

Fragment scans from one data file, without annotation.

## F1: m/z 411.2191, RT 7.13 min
moz:110.0600; I:2
moz:191.1178; I:100
moz:411.2191; I:46
